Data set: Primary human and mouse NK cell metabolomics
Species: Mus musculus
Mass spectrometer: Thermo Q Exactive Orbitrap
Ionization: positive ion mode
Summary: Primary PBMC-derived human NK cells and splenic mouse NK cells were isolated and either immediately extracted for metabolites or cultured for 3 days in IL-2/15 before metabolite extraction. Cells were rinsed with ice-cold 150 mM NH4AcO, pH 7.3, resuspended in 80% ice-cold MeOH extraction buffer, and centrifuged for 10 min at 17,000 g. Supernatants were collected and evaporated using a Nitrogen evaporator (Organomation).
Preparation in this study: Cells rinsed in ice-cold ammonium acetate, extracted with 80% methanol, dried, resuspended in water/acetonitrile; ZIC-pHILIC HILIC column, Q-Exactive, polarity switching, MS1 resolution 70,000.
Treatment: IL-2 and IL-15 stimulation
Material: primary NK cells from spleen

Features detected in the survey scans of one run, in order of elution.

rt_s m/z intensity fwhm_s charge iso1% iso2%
129 382.243 1.6e4 14 - - -
131 343.296 7.6e4 9 - - -
131 102.128 7.6e4 44 - - -
131 289.249 6.2e4 9 - - -
131 344.228 5.4e4 9 - - -
131 274.274 4.7e4 13 - - -
131 81.045 3.7e4 164 - - -
131 221.165 2.5e4 11 - - -
131 244.227 2.5e4 20 - - -
131 270.191 2.3e4 9 - - -
131 142.123 1.6e4 31 - - -
134 135.102 4.8e5 9 1 7 -
134 122.097 1.8e5 27 - - -
134 156.138 1.0e5 9 1 12 -
134 300.202 8.2e4 9 - - -
134 179.064 5.6e4 11 - - -
134 280.238 4.3e4 11 - - -
134 89.060 2.5e4 18 - - -
136 230.175 1.4e5 9 - - -
136 239.149 1.3e5 7 - - -
136 256.175 1.1e5 7 - - -
136 167.107 1.1e5 9 - - -
136 143.107 9.8e4 7 - - -
136 212.165 9.2e4 9 - - -
136 185.117 4.9e4 11 - - -
136 174.149 2.6e4 9 - - -
136 246.243 2.3e4 9 - - -
136 187.144 2.0e4 11 - - -
136 125.096 1.8e4 7 - - -
138 192.160 3.7e5 9 1 9 -
138 195.123 3.3e5 7 - - -
138 152.128 2.2e5 14 1 7 -
138 138.091 1.2e5 7 1 7 -
138 216.159 1.1e5 9 - - -
138 212.149 6.6e4 11 - - -
138 302.196 5.5e4 7 - - -
138 117.091 3.5e4 16 - - -
138 171.102 3.3e4 9 - - -
138 186.113 2.8e4 9 - - -
138 199.097 2.1e4 11 - - -
138 227.128 1.9e4 18 - - -
138 239.139 1.9e4 11 - - -
138 212.128 1.9e4 25 - - -
138 180.102 1.8e4 11 - - -
138 220.154 1.8e4 9 - - -
138 380.174 1.7e4 9 - - -
138 169.097 1.6e4 200 - - -
140 74.097 1.1e5 18 - - -
140 152.071 7.8e4 9 - - -
140 212.091 5.2e4 16 - - -
140 104.071 2.7e4 37 - - -
140 212.085 2.4e4 300 - - -
140 228.123 2.2e4 11 - - -
140 100.076 1.9e4 45 - - -
142 114.092 6.4e4 25 - - -
142 214.099 2.3e4 390 - - -
142 423.183 2.1e4 81 1 21 -
145 250.051 3.7e4 328 - - -
147 79.022 5.5e4 14 - - -
147 118.087 4.0e4 44 - - -
147 84.081 3.2e4 39 - - -
147 212.087 2.2e4 26 - - -
150 215.978 1.6e4 14 - - -
152 181.026 8.0e4 14 1 7 -
152 222.053 3.1e4 14 - - -
154 198.053 5.7e4 17 - - -
157 208.155 1.5e5 45 1 10 -
157 298.347 2.5e4 41 1 24 -
159 122.097 1.4e5 22 - - -
159 74.097 1.3e5 32 - - -
164 171.149 1.4e5 19 - - -
166 90.092 3.4e4 58 - - -
169 88.076 5.3e4 22 - - -
171 79.022 4.8e4 10 - - -
174 139.123 5.1e4 424 - - -
174 210.197 3.0e4 428 - - -
176 122.097 1.8e5 17 - - -
179 83.061 1.0e5 53 - - -
179 123.056 3.4e4 19 1 8 -
183 88.076 5.2e4 22 - - -
183 304.300 1.8e4 34 1 29 -
186 202.180 7.1e4 22 1 11 -
186 284.331 5.5e4 51 1 22 -
195 135.102 5.8e4 14 - - -
195 104.071 2.2e4 66 - - -
200 74.097 1.1e5 19 - - -
203 88.076 4.3e4 12 - - -
205 170.081 3.6e4 17 1 10 -
205 97.077 3.1e4 15 - - -
205 239.175 1.7e4 24 1 18 -
207 171.149 6.5e5 24 1 10 -
210 74.097 1.2e5 27 - - -
220 138.091 3.8e4 15 - - -
220 139.050 2.3e4 29 - - -
222 122.097 1.8e5 22 - - -
230 118.087 3.2e4 27 - - -
230 228.232 1.6e4 42 1 19 -
237 88.076 4.3e4 32 - - -
237 138.091 4.0e4 17 - - -
240 135.102 6.2e4 42 - - -
